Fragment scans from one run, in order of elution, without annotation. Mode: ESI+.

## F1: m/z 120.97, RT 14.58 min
102.092 [1000]

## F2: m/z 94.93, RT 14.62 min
94.931 [1000]
67.055 [27]
68.012 [24]
68.051 [23]

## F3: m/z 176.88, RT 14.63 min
176.876 [1000]
149.024 [190]
118.087 [171]
88.022 [33]
94.930 [10]
93.025 [5]

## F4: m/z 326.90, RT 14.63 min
98.985 [1000]
174.993 [686]
251.001 [298]
326.901 [242]
162.900 [21]

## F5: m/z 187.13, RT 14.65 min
187.127 [1000]
104.993 [864]
88.023 [773]
83.086 [90]
105.049 [47]
170.045 [47]
142.069 [43]
181.029 [41]
142.051 [40]
130.939 [35]
163.019 [17]

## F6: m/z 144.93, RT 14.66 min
144.928 [1000]
121.967 [299]
74.097 [24]

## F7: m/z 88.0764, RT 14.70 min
88.077 [1000]
72.082 [248]
70.066 [224]
72.045 [71]

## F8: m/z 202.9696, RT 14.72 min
120.967 [1000]
157.050 [237]
179.979 [228]
90.101 [52]

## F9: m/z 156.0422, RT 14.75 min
156.043 [1000]
149.973 [249]
131.962 [138]
110.072 [126]
74.098 [98]
130.064 [80]
95.061 [45]
150.976 [16]
139.075 [15]
112.053 [13]
97.066 [11]
98.853 [10]
97.102 [10]
67.055 [8]

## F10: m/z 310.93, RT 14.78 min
310.927 [1000]
136.941 [308]
60.057 [152]
146.926 [104]
144.928 [83]
128.047 [70]
245.843 [65]
59.062 [64]
157.991 [63]

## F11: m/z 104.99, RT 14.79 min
60.082 [1000]
70.066 [727]
88.077 [664]
58.066 [585]
60.045 [116]
88.023 [102]
69.036 [73]

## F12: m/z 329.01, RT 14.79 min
98.985 [1000]
174.993 [390]
176.990 [159]
252.998 [133]
251.002 [71]
329.007 [33]

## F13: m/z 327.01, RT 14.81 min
98.985 [1000]
174.993 [681]
251.001 [307]
327.009 [36]

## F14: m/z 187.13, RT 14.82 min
104.993 [1000]
187.127 [534]
88.023 [371]
142.051 [49]
83.087 [41]
170.045 [38]
105.997 [24]
142.069 [24]

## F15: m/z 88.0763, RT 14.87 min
88.077 [1000]
70.066 [238]
72.082 [234]
72.045 [81]
71.070 [5]

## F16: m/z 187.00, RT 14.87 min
104.993 [1000]
88.022 [317]
83.087 [43]
163.019 [39]
181.029 [36]

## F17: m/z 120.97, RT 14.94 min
102.092 [1000]
56.051 [178]

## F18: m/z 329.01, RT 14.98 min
98.985 [1000]
174.993 [414]
252.998 [193]
176.990 [192]
251.002 [97]
329.006 [44]

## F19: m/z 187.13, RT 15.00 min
104.993 [1000]
187.127 [433]
88.023 [314]
83.087 [48]
105.997 [26]

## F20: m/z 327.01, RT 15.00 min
98.985 [1000]
174.993 [594]
251.001 [270]
327.009 [38]

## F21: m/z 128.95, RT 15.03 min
87.067 [1000]
62.983 [312]
83.087 [72]
70.041 [60]
55.056 [50]
112.077 [49]
69.071 [46]
84.045 [41]
88.076 [38]
111.081 [34]
86.098 [32]

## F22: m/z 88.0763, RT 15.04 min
88.077 [1000]
70.066 [223]
72.082 [215]
72.045 [68]

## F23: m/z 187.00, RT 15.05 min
104.993 [1000]
88.022 [302]
83.086 [41]
181.029 [37]
163.018 [30]

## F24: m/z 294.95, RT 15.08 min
294.952 [1000]
184.019 [167]
240.083 [114]
157.050 [43]
88.077 [19]
73.047 [17]
58.985 [16]
60.007 [15]

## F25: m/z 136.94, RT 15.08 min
99.046 [1000]
63.006 [950]

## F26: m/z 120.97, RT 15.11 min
102.092 [1000]
74.061 [357]
56.050 [298]
52.972 [198]

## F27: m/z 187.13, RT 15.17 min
104.993 [1000]
187.127 [527]
88.022 [388]
83.087 [38]
181.029 [31]
163.019 [28]
142.069 [25]
105.997 [22]

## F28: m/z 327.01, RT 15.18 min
98.985 [1000]
174.993 [736]
251.001 [274]
327.008 [40]

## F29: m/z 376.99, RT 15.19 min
376.995 [1000]
330.989 [616]
286.999 [476]
316.973 [50]
331.991 [29]
348.999 [14]

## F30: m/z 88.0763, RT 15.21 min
88.077 [1000]
70.066 [252]
72.082 [217]
72.045 [72]

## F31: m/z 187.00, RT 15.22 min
104.993 [1000]
88.022 [381]
163.019 [62]
83.087 [61]
181.029 [50]
142.069 [28]

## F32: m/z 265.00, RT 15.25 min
241.988 [1000]
223.978 [480]
256.004 [319]
104.993 [30]
196.967 [28]
219.174 [21]

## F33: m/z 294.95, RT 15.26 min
294.953 [1000]
184.020 [264]
240.083 [172]
260.992 [97]
157.050 [54]
203.093 [32]
132.825 [28]
269.039 [28]
279.004 [28]
190.043 [24]

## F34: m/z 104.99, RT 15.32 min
88.077 [1000]
60.082 [864]
58.066 [601]
70.066 [583]
60.045 [142]
104.993 [128]

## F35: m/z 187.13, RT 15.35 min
104.993 [1000]
187.127 [163]
88.022 [126]
105.996 [21]

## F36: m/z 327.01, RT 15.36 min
98.985 [1000]
174.993 [751]
251.001 [277]
327.009 [74]

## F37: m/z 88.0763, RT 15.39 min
88.077 [1000]
72.082 [260]
70.066 [249]
72.045 [70]

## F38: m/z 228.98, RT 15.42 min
64.978 [1000]
104.993 [281]
62.983 [67]
83.086 [52]
168.964 [50]
129.056 [43]
111.045 [30]

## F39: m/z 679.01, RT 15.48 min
268.999 [1000]
515.010 [468]
186.996 [447]
433.006 [264]
104.993 [127]
351.003 [85]
597.012 [45]
270.003 [39]
516.015 [30]
679.019 [21]

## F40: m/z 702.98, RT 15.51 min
292.960 [1000]
128.954 [541]
538.970 [423]
374.964 [298]
620.974 [257]
456.967 [230]
702.977 [209]
268.999 [100]
186.996 [58]
104.993 [41]
539.972 [31]
621.974 [29]
293.964 [29]
480.930 [26]

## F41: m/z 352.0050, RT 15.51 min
186.996 [1000]
104.993 [812]
268.999 [609]
187.999 [105]
270.002 [99]
105.996 [38]

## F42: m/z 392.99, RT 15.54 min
228.984 [1000]
64.978 [606]
268.999 [205]
149.024 [173]
186.996 [138]
150.027 [105]
167.035 [63]
104.993 [62]
71.087 [47]
270.002 [33]
168.038 [31]
57.071 [31]
229.987 [28]
310.041 [21]

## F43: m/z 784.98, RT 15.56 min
292.961 [1000]
128.954 [654]
374.964 [278]
620.974 [277]
456.968 [252]
538.971 [192]
702.977 [169]
268.999 [107]
186.996 [81]
784.979 [73]
104.993 [57]
293.964 [31]

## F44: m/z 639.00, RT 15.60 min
228.984 [1000]
268.999 [501]
392.991 [459]
474.994 [342]
556.997 [284]
186.996 [240]
433.006 [156]
515.009 [125]
639.002 [124]
104.993 [116]
270.003 [50]
597.013 [45]
434.011 [32]
351.001 [32]

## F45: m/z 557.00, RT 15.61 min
228.984 [1000]
392.991 [440]
474.995 [200]
268.999 [139]
556.997 [116]
186.996 [76]
104.993 [47]
433.005 [35]
310.041 [26]
229.988 [24]
515.008 [23]

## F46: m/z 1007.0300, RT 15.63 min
268.999 [1000]
433.006 [455]
515.010 [432]
843.022 [323]
186.996 [225]
679.016 [186]
351.002 [100]
761.019 [91]
104.993 [81]
597.012 [64]
925.025 [55]
270.003 [37]
844.028 [35]
1007.029 [32]

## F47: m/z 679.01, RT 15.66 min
268.999 [1000]
515.010 [473]
186.996 [447]
433.006 [276]
104.993 [137]
351.003 [83]
597.014 [42]
270.003 [31]
516.013 [28]
679.017 [26]

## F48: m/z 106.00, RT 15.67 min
58.066 [1000]
60.045 [569]

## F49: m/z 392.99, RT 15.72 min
228.984 [1000]
64.978 [576]
149.024 [207]
268.999 [197]
186.996 [136]
150.027 [119]
104.993 [70]
167.035 [70]
71.087 [63]
168.038 [32]
229.988 [27]
310.041 [26]
270.003 [24]
57.071 [24]

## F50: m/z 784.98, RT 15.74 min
292.961 [1000]
128.954 [603]
374.964 [300]
620.973 [263]
456.967 [239]
538.970 [191]
702.978 [161]
269.000 [101]
186.996 [76]
784.982 [60]
104.993 [49]
293.964 [27]

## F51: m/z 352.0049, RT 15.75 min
186.996 [1000]
104.993 [796]
268.999 [575]
187.999 [99]
270.003 [94]
105.996 [35]

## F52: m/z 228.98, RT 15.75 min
64.978 [1000]
104.993 [494]
62.983 [56]
83.086 [43]
168.964 [27]
129.055 [25]
105.996 [24]

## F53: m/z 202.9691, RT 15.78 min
143.032 [1000]
120.967 [694]
62.983 [118]
144.035 [103]
157.050 [78]
179.979 [68]
178.066 [54]
76.038 [54]
52.935 [47]

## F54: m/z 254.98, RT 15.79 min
104.993 [1000]
90.978 [236]
186.996 [203]
172.980 [160]

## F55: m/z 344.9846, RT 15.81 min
262.982 [1000]
104.993 [698]
344.986 [148]
263.986 [44]

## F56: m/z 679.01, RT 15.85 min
268.999 [1000]
515.009 [515]
186.996 [439]
433.006 [287]
104.993 [122]
351.003 [78]
597.013 [41]
516.013 [39]
270.003 [34]
679.016 [29]

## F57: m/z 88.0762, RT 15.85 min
88.077 [1000]
70.066 [225]
72.082 [127]
72.045 [73]

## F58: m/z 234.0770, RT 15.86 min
234.078 [1000]
144.993 [673]
128.954 [271]
112.074 [163]
217.108 [156]
88.022 [48]
193.132 [45]
173.082 [37]

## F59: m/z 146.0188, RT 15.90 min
104.993 [1000]
62.983 [442]
121.967 [178]
123.965 [135]
86.061 [62]
64.978 [51]
88.077 [42]
105.965 [41]
50.921 [37]

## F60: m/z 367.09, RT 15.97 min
59.062 [1000]
202.970 [132]
309.043 [130]
284.974 [112]
120.967 [64]
60.057 [51]
186.996 [34]
104.993 [21]

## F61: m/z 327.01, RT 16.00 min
98.985 [1000]
174.993 [796]
251.001 [323]
327.008 [50]
244.932 [45]

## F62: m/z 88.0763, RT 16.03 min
88.077 [1000]
72.082 [261]
70.066 [232]
72.045 [77]

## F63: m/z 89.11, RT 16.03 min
72.082 [1000]
72.045 [225]
70.066 [179]
73.085 [26]
71.070 [25]

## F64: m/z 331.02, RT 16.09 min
59.062 [1000]
98.985 [446]
272.971 [304]
176.990 [126]
174.993 [76]
60.057 [62]
304.013 [47]
252.998 [47]

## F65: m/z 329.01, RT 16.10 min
98.985 [1000]
174.993 [473]
176.990 [229]
252.998 [185]
251.001 [90]
329.006 [59]
104.993 [37]
247.005 [35]
116.995 [32]
128.954 [30]

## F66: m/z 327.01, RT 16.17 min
98.985 [1000]
174.993 [628]
251.001 [239]
327.010 [31]

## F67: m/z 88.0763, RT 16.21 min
88.077 [1000]
70.066 [238]
72.082 [233]
72.045 [70]
71.070 [8]

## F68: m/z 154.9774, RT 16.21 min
149.973 [1000]
131.962 [720]
110.072 [114]
154.978 [104]
95.061 [98]
69.962 [69]
58.066 [56]
109.102 [21]
110.988 [21]
59.074 [20]

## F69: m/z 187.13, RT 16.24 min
104.993 [1000]
187.127 [176]
88.022 [145]
105.996 [22]

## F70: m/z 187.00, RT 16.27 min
104.993 [1000]
88.023 [149]
163.019 [21]
181.029 [20]

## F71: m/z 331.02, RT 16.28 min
59.062 [1000]
98.985 [568]
272.971 [379]
176.990 [168]
174.993 [115]
252.998 [89]
60.057 [69]
304.011 [22]

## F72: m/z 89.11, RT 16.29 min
72.082 [1000]
72.046 [240]
70.066 [194]
73.085 [31]
71.070 [28]

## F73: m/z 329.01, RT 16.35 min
98.985 [1000]
174.993 [349]
176.990 [174]
252.998 [130]
251.001 [70]
247.006 [32]
104.993 [27]
128.954 [26]

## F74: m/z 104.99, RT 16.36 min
60.082 [1000]
70.066 [502]
58.066 [399]
88.077 [392]
65.958 [197]

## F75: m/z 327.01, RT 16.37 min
98.985 [1000]
174.993 [581]
251.001 [233]
327.009 [28]

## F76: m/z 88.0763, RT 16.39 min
88.077 [1000]
70.066 [253]
72.082 [237]
72.045 [77]
71.069 [7]

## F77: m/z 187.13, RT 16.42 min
104.993 [1000]
187.127 [240]
88.023 [172]
105.996 [26]
83.087 [21]

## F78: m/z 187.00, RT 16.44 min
104.993 [1000]
88.023 [192]
181.029 [28]
163.019 [27]
83.087 [22]

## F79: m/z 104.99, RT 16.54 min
88.077 [1000]
70.066 [918]
60.082 [892]
58.066 [500]

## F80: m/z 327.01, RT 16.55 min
98.985 [1000]
174.993 [542]
251.001 [221]
327.010 [33]

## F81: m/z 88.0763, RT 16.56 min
88.077 [1000]
72.082 [229]
70.066 [226]
72.045 [78]

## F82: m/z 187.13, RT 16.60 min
104.993 [1000]
187.127 [301]
88.023 [220]
83.087 [26]
181.029 [24]
105.996 [23]
163.019 [22]

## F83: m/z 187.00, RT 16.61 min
104.993 [1000]
88.023 [231]
163.019 [45]
181.030 [44]
83.087 [32]

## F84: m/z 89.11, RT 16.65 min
72.082 [1000]
72.045 [232]
70.066 [202]
71.070 [28]
73.085 [24]

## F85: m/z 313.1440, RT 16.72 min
91.055 [1000]
149.024 [498]
272.971 [284]
205.087 [46]
92.059 [37]
150.027 [34]

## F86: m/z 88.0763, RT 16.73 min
88.077 [1000]
70.066 [239]
72.082 [228]
72.045 [73]
71.070 [7]

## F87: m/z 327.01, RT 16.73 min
98.985 [1000]
174.993 [521]
251.001 [228]
327.009 [30]

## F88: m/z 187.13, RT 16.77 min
104.993 [1000]
187.127 [427]
88.023 [309]
83.087 [38]
181.030 [29]
163.019 [28]
105.997 [23]

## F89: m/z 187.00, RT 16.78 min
104.993 [1000]
88.023 [305]
181.029 [56]
163.019 [54]
83.087 [36]

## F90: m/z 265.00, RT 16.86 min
241.988 [1000]
223.978 [446]
256.004 [294]
104.993 [74]
237.994 [20]

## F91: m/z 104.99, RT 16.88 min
88.077 [1000]
70.066 [674]
58.066 [537]
60.082 [252]
60.046 [124]
53.040 [99]

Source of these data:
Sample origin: Avena barbata
Instrument: Q Exactive
Preparation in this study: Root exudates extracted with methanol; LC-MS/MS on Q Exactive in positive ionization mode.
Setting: hydroponic culture
Extract: methanol
Method: positive mode, MS/MS, Q Exactive
Material: root exudate
Time: 12 weeks
Project: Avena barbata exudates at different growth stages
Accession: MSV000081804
